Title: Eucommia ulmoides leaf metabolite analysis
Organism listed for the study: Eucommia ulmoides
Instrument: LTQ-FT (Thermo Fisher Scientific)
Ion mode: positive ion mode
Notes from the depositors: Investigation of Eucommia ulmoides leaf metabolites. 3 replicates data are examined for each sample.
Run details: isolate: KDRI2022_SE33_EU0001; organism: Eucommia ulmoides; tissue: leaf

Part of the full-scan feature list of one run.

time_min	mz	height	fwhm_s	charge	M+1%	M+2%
24.41	778.237	2.9e4	13	-	-	-
24.41	271.188	1.5e4	11	-	-	-
24.41	725.217	1.2e4	11	-	-	-
24.45	761.237	4.7e4	12	-	-	-
24.45	235.177	4.4e4	15	-	-	-
24.45	761.212	4.1e4	12	1	23	-
24.45	783.192	2.9e4	12	-	-	-
24.45	581.187	1.2e4	10	-	-	-
24.49	499.275	1.3e4	8	-	-	-
24.53	810.416	7.0e4	35	-	-	-
24.53	779.239	3.6e4	12	1	30	-
24.53	487.193	2.3e4	7	-	-	-
24.53	609.272	2.2e4	72	-	-	-
24.53	271.188	2.1e4	15	-	-	-
24.53	420.193	2.1e4	14	-	-	-
24.53	509.174	1.9e4	8	-	-	-
24.53	695.217	1.4e4	7	-	-	-
24.53	774.282	1.4e4	7	-	-	-
24.53	751.244	1.3e4	11	-	-	-
24.53	349.089	1.2e4	9	-	-	-
24.53	746.288	1.2e4	7	-	-	-
24.56	595.145	5.4e4	17	1	35	-
24.56	1123.680	4.8e4	45	1	73	-
24.56	420.175	4.0e4	12	1	15	-
24.56	425.130	3.2e4	9	-	-	-
24.56	1155.278	2.8e4	30	1	66	-
24.56	827.296	2.8e4	9	1	48	-
24.56	822.341	2.5e4	9	-	-	-
24.56	757.219	2.2e4	9	-	-	-
24.59	420.182	1.9e4	13	-	-	-
24.65	958.393	2.9e4	10	1	38	-
24.65	963.348	1.9e4	10	1	69	-
24.67	753.258	1.7e4	12	-	-	-
24.67	915.292	1.6e4	20	1	65	-
24.67	236.184	1.5e4	52	-	-	-
24.67	748.303	1.5e4	12	-	-	-
24.67	360.152	1.2e4	5	-	-	-
24.67	757.246	1.2e4	15	-	-	-
24.70	739.235	2.8e4	25	1	37	-
24.70	623.165	1.7e4	16	-	-	-
